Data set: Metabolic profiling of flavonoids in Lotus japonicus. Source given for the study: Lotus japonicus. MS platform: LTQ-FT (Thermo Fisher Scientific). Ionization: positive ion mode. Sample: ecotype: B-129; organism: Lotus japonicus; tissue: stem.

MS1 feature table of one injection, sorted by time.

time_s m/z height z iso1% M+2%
2193 566.241 2.2e4 - - -
2196 505.364 7.3e4 1 28 -
2197 250.211 6.0e4 - - -
2197 261.132 4.1e4 - - -
2197 370.604 3.6e4 - - -
2197 376.034 2.9e4 - - -
2197 378.031 2.4e4 - - -
2198 601.157 1.2e5 - - -
2198 252.218 8.7e4 - - -
2198 887.235 6.4e4 2 89 -
2200 579.153 1.3e5 - - -
2200 289.585 7.9e4 1 13 -
2200 433.115 3.6e4 - - -
2200 1176.323 2.5e4 1 83 -
2201 725.235 1.3e5 1 34 -
2201 290.089 1.1e5 - - -
2201 378.031 2.8e4 - - -
2202 480.987 2.6e4 - - -
2203 580.158 4.7e4 - - -
2203 290.087 3.1e4 2 47 -
2203 478.989 2.3e4 - - -
2203 578.677 2.1e4 - - -
2205 1176.825 2.6e4 1 55 -
2206 643.322 3.5e4 - - -
2206 669.245 3.0e4 - - -
2207 250.211 5.9e4 - - -
2208 252.218 9.2e4 - - -
2208 1179.331 6.7e4 1 60 -
2208 300.203 2.4e4 - - -
2209 618.662 6.2e4 2 57 -
2209 271.186 4.4e4 - - -
2209 687.095 2.5e4 - - -
2210 272.193 9.8e4 - - -
2210 723.143 3.3e4 - - -
2210 602.160 3.2e4 - - -
2210 378.031 2.6e4 - - -
2210 786.288 6.6e4 1 38 -
2210 261.132 3.8e4 - - -
2210 791.243 3.5e4 - - -
2212 536.237 3.0e4 - - -
2213 519.210 1.0e5 1 21 -
2213 505.364 6.8e4 1 33 -
2213 541.192 2.4e4 - - -
2214 949.268 6.4e4 1 49 16
2215 761.231 4.9e4 1 33 -
2215 765.229 3.4e4 1 37 -
2216 756.276 8.9e4 1 34 -
2216 341.140 3.5e4 1 27 -
2216 589.195 2.1e4 1 37 -
2217 607.242 6.5e4 1 37 -
2217 376.034 2.8e4 - - -
2217 1125.695 2.5e4 - - -
2217 642.279 2.2e4 - - -
2217 647.235 2.2e4 - - -
2219 252.218 9.6e4 - - -
2220 271.185 2.1e4 - - -
2223 730.296 2.4e4 1 35 -
2224 284.208 3.5e4 - - -
2225 447.131 5.2e4 1 19 -
2225 305.159 2.5e4 - - -
2226 267.237 4.2e4 - - -
2227 376.034 3.1e4 - - -
2227 300.203 2.2e4 - - -
2229 1128.384 2.9e4 1 64 26
2230 639.196 4.5e4 1 31 -
2230 284.208 3.8e4 - - -
2231 861.274 1.1e5 1 43 11
2231 250.210 5.5e4 - - -
2231 877.246 3.1e4 1 37 -
2231 441.107 3.1e4 2 40 -
2231 897.181 2.2e4 1 50 -
2232 865.243 1.4e5 1 39 13
2232 419.172 4.2e4 1 25 -
2232 905.175 3.6e4 1 38 62
2234 295.269 6.7e4 - - -
2236 564.211 2.6e4 - - -
2237 449.110 6.1e4 1 21 -
2237 1123.689 1.1e5 1 67 -
2237 578.190 7.1e4 1 33 -
2237 271.186 3.1e4 - - -
2238 378.031 2.9e4 - - -
2238 409.615 2.7e4 - - -
2239 252.218 1.2e5 - - -
2239 518.216 5.3e4 1 29 -
2239 637.275 3.4e4 - - -
2240 801.165 7.7e4 1 34 53
2240 250.210 6.6e4 - - -
2240 758.224 3.8e4 2 91 -
2240 793.170 3.7e4 1 34 -
2240 376.034 3.2e4 - - -
2240 784.309 2.8e4 - - -
2240 681.282 2.4e4 - - -
2241 400.609 5.3e4 2 35 -
2241 360.616 3.9e4 2 35 -
2241 378.139 3.7e4 2 28 -
2241 1195.399 3.1e4 1 60 -
2241 805.160 2.7e4 - - -
2241 557.174 2.5e4 - - -
2242 360.620 1.5e5 2 24 -
2242 360.622 9.6e4 2 37 -
2242 559.184 6.0e4 1 31 -
2242 361.122 4.8e4 - - -
2243 1092.424 4.0e4 1 82 -
2243 1097.380 2.8e4 1 57 -
2243 328.234 2.8e4 - - -
2244 357.120 9.3e4 1 19 -
2244 267.237 4.9e4 - - -
2244 721.197 2.6e4 - - -
2245 354.178 8.5e4 1 18 -
2245 359.133 6.6e4 - - -
2245 284.208 4.2e4 - - -
2245 1185.340 3.6e4 1 69 -
2245 319.140 3.2e4 - - -
2245 621.151 3.1e4 - - -
2245 300.203 2.3e4 - - -
2246 465.096 1.3e5 - - -
2246 465.091 3.7e4 - - -
2247 261.132 3.7e4 - - -
2247 467.108 3.6e4 - - -
2247 440.092 2.2e4 - - -
2248 250.210 5.4e4 - - -
2248 495.116 2.1e4 - - -
2249 466.100 2.8e4 - - -
2251 683.297 2.6e4 1 44 -
2254 327.109 8.8e4 1 17 -
2254 635.201 3.2e4 - - -
2254 670.238 2.2e4 - - -
2255 691.228 3.4e4 1 35 -
2257 327.109 9.5e4 1 16 -
2257 250.210 4.9e4 - - -
2258 609.221 4.3e4 1 37 -
2259 488.091 5.4e4 - - -
2259 1073.385 2.4e4 - - -
2260 293.056 2.5e4 - - -
2261 484.079 6.1e4 2 46 -
2261 948.180 2.6e4 1 55 -
2261 284.208 2.9e4 - - -
2261 497.061 2.6e4 2 36 -
2262 716.128 6.1e4 2 59 -
2262 991.120 3.0e4 1 41 44
2262 492.065 2.2e4 2 59 -
2263 496.062 3.8e4 2 48 -
2263 948.681 2.8e4 - - -
2264 983.347 2.1e4 - - -
2267 669.243 7.2e4 1 40 -
2267 672.167 2.5e4 - - -
2268 420.642 4.0e4 2 34 -
2268 460.631 3.6e4 2 39 -
2268 686.270 3.3e4 1 41 -
2268 420.645 2.8e4 2 48 -
2268 858.309 2.2e4 - - -
2269 863.264 1.2e5 1 42 11
2269 790.282 2.4e4 - - -
2270 773.255 6.5e4 1 33 -
2271 267.237 3.7e4 - - -
2271 305.158 2.8e4 - - -
2271 605.190 2.1e4 - - -
2273 295.268 6.7e4 - - -
2273 284.208 3.1e4 - - -
2273 715.306 2.1e4 - - -
2274 272.192 7.8e4 - - -
2274 635.201 2.5e4 1 39 -
2275 305.151 4.7e4 - - -
2275 540.615 2.7e4 - - -
2276 505.364 6.1e4 - - -
2276 689.283 2.4e4 - - -
2277 252.218 9.7e4 - - -
2278 250.210 5.7e4 - - -
2279 267.237 4.4e4 - - -
2280 665.285 5.2e4 1 29 -
2281 637.274 5.0e4 1 29 -
2281 300.203 2.4e4 - - -
2282 619.190 2.5e4 - - -
2283 758.270 7.9e4 1 45 8
2284 659.198 1.1e5 1 34 6
2284 989.502 2.4e4 1 43 -
2285 252.218 9.3e4 - - -
2285 1143.528 3.0e4 1 52 -
2287 295.268 6.3e4 - - -
2287 544.226 2.6e4 - - -
2287 328.234 2.4e4 - - -
2287 271.185 2.4e4 - - -
2288 406.151 3.2e4 - - -
2290 624.195 2.2e4 1 32 -
2291 271.185 2.4e4 - - -
2292 691.227 2.9e4 1 37 -
2294 252.218 9.6e4 - - -
2297 339.094 5.3e4 - - -
2297 1125.693 3.0e4 - - -
2299 391.234 6.0e4 1 25 -
2299 250.210 5.7e4 - - -
2299 373.224 5.6e4 1 22 -
2299 271.186 3.1e4 - - -
2300 321.083 3.7e4 - - -
2300 376.034 3.2e4 - - -
2300 857.444 2.4e4 - - -
2301 575.134 6.8e4 1 21 48
2301 634.293 2.9e4 - - -
2301 512.273 2.1e4 - - -
2302 665.285 1.2e5 1 32 -
2302 933.424 1.2e5 1 43 12
2302 950.451 9.4e4 1 55 16
2302 955.406 7.6e4 1 39 -
2302 486.188 2.9e4 - - -
2302 579.130 2.3e4 - - -
2302 526.252 2.2e4 - - -
2303 1075.494 2.6e4 - - -
2304 295.269 7.4e4 1 12 -
2304 272.192 7.3e4 - - -
2305 252.218 1.0e5 - - -
2305 519.210 3.3e4 - - -
2308 336.185 7.8e4 1 15 -
2308 521.335 5.3e4 1 24 -
2309 665.175 3.5e4 1 41 -
2312 607.770 9.9e4 2 53 -
2312 377.043 9.1e4 - - -
2312 1157.544 7.2e4 1 56 18
2312 683.296 2.7e4 1 34 -
2312 567.783 2.4e4 2 43 -
2312 846.272 2.1e4 - - -
2313 989.503 4.6e4 1 49 -
2313 1136.063 4.3e4 1 33 -
2314 267.237 4.5e4 - - -
2316 591.174 4.2e4 1 27 -
2316 619.206 2.6e4 - - -
2316 770.255 2.2e4 1 36 -
2319 652.285 5.1e4 1 32 -
2319 657.240 3.8e4 1 35 -
2320 295.269 7.5e4 - - -
2320 284.208 3.6e4 - - -
2320 261.132 3.3e4 - - -
2321 333.647 3.0e4 - - -
2322 868.294 8.6e4 1 42 13
2322 850.283 2.7e4 - - -
2323 875.267 3.8e4 1 44 -
2324 373.641 4.2e4 2 42 -
2324 376.034 3.0e4 - - -
2324 300.203 2.3e4 - - -
2324 493.157 2.3e4 2 41 -
2325 333.651 1.1e5 2 24 -
2325 333.653 8.3e4 2 33 -
2325 729.216 4.3e4 1 29 54
2325 333.648 3.6e4 2 27 -
2325 334.153 3.2e4 - - -
2325 729.281 2.6e4 1 48 -
2325 947.364 2.3e4 - - -
2326 250.210 6.4e4 - - -
2327 294.598 4.1e4 2 26 -
2327 559.184 3.7e4 - - -
2327 885.323 2.3e4 - - -
2328 261.132 3.3e4 - - -
2328 710.147 2.3e4 1 43 -
2329 294.599 4.1e4 2 30 -
2329 1185.510 2.2e4 1 45 -
2330 1142.438 2.9e4 1 58 -
2331 1147.395 2.8e4 1 45 -
2331 300.203 2.1e4 - - -
2332 376.034 2.9e4 - - -
2332 681.281 2.7e4 1 42 -
2332 378.031 2.7e4 1 27 34
2333 1037.416 5.4e4 1 58 -
2333 259.605 4.6e4 2 22 -
2333 501.199 4.1e4 1 23 -
2333 718.257 3.9e4 1 44 -
2333 259.606 3.8e4 2 26 -
2333 1054.443 3.0e4 1 59 -
2333 1059.398 2.9e4 1 44 -
2333 261.132 2.6e4 - - -
2334 291.099 4.6e4 - - -
2334 581.124 4.6e4 1 22 67
2334 635.201 2.4e4 - - -
2334 564.268 2.1e4 - - -
2334 563.175 2.1e4 - - -
2335 279.082 2.1e4 - - -
2336 252.218 9.7e4 - - -
2336 267.237 4.3e4 - - -
2337 809.303 2.3e4 1 37 -
2339 463.220 1.1e5 1 22 -
2339 272.193 8.1e4 - - -
2339 250.211 6.4e4 - - -
2339 376.034 3.1e4 - - -
2339 378.031 2.8e4 - - -
2340 291.099 1.5e5 1 14 -
2340 503.213 9.7e4 1 22 -
2340 445.209 7.2e4 1 27 -
2340 481.231 3.8e4 - - -
2340 875.265 2.5e4 1 56 -
2340 301.166 2.2e4 - - -
2341 252.218 9.0e4 - - -
2342 675.251 7.8e4 1 30 -
2342 536.267 5.4e4 1 24 -
2342 425.095 2.5e4 - - -
2342 534.741 2.5e4 - - -
2343 652.285 3.0e4 1 20 -
2343 261.132 2.9e4 - - -
2343 635.243 2.2e4 1 24 -
2344 272.192 7.8e4 - - -
2345 295.269 7.1e4 - - -
2345 373.224 4.6e4 - - -
2346 721.239 4.8e4 1 42 -
2347 547.184 2.5e4 - - -
2348 665.286 4.2e4 1 34 -
2348 404.172 3.6e4 1 35 -
2348 384.007 3.1e4 - - -
2348 578.154 2.6e4 - - -
2349 250.210 6.3e4 - - -
2349 382.031 2.2e4 - - -
2349 720.274 2.9e4 1 36 -
2350 551.106 7.8e4 1 25 -
2350 267.237 4.3e4 - - -
2350 635.201 2.4e4 1 42 -
2351 252.218 1.0e5 - - -
2351 947.364 8.9e4 1 49 14
2351 333.651 6.2e4 2 28 -
2352 689.285 7.4e4 1 39 -
2352 533.132 5.7e4 1 24 -
2352 885.326 5.7e4 1 44 -
2352 816.299 4.9e4 1 42 -
2352 261.132 3.7e4 - - -
2352 378.031 2.9e4 - - -
2352 329.838 2.2e4 3 58 -
2353 495.255 6.7e4 - - -
2353 821.254 3.0e4 1 36 -
2353 419.172 2.3e4 - - -
2353 633.404 2.3e4 - - -
2353 729.217 2.3e4 - - -
2353 654.259 2.2e4 2 58 -
2354 494.753 1.4e5 2 32 -
2354 494.757 9.1e4 2 49 -
2354 494.745 4.0e4 2 52 -
2354 1097.426 2.1e4 1 60 -
2355 827.450 6.1e4 1 41 -
2355 534.742 5.5e4 2 62 -
2355 1006.532 3.1e4 - - -
2358 697.202 8.3e4 1 32 -
2358 250.210 6.0e4 - - -
2358 793.225 3.3e4 1 54 -
2358 811.236 3.0e4 1 43 -
2358 891.161 2.8e4 1 46 57
2358 344.229 2.5e4 - - -
2358 414.624 2.2e4 2 30 -
2359 252.218 9.4e4 - - -
2359 536.267 8.5e4 1 24 -
2359 434.099 3.6e4 - - -
2359 305.158 2.8e4 - - -
2359 376.034 2.8e4 - - -
2359 711.182 2.1e4 - - -
2360 492.246 2.7e4 - - -
2360 497.202 2.3e4 - - -
2361 729.280 9.6e4 1 34 -
2361 295.269 6.7e4 - - -
2361 475.220 3.3e4 - - -
2363 1107.566 4.8e4 1 61 25
2363 646.289 2.2e4 - - -
2364 626.802 2.4e4 - - -
2365 1091.570 1.0e5 1 62 21
2367 959.528 1.1e5 1 53 15
2367 626.816 2.9e4 2 55 -
2367 376.034 2.3e4 - - -
2368 687.315 2.2e4 2 96 -
2370 567.210 3.0e4 - - -
2371 584.237 5.4e4 1 25 -
2371 405.156 3.2e4 - - -
2372 633.242 4.4e4 1 36 -
2372 791.199 2.2e4 - - -
2373 718.257 3.1e4 - - -
2374 384.119 2.6e4 - - -
2374 667.301 9.4e4 1 36 -
2375 471.092 1.1e5 1 20 -
2375 693.243 8.8e4 1 37 -
2375 376.034 2.6e4 - - -
2375 733.236 2.3e4 - - -
2376 919.197 2.7e4 1 60 -
2376 728.280 2.6e4 - - -
2379 252.218 9.2e4 - - -
2380 605.190 2.6e4 1 34 -
2381 505.364 7.4e4 - - -
2381 848.302 6.6e4 1 49 12
2381 250.210 5.9e4 - - -
2381 425.213 3.2e4 2 42 -
2381 853.258 2.9e4 1 42 -
2381 813.265 2.9e4 1 39 -
2381 378.031 2.6e4 - - -
2382 295.268 7.9e4 - - -
2382 849.420 4.4e4 1 46 -
2382 521.335 2.8e4 1 33 -
2385 252.218 9.7e4 - - -
2385 453.178 8.7e4 1 22 -
2388 252.218 9.6e4 - - -
2389 272.192 8.1e4 - - -
2389 720.273 3.3e4 1 29 -
2390 540.615 2.6e4 - - -
2391 328.234 2.4e4 - - -
2393 284.208 3.9e4 - - -
2394 534.251 4.4e4 - - -
2395 250.210 5.4e4 - - -
2395 271.186 2.9e4 - - -
2396 433.049 4.7e4 1 15 55
2396 353.125 3.8e4 1 26 -
2396 435.086 3.0e4 1 34 -
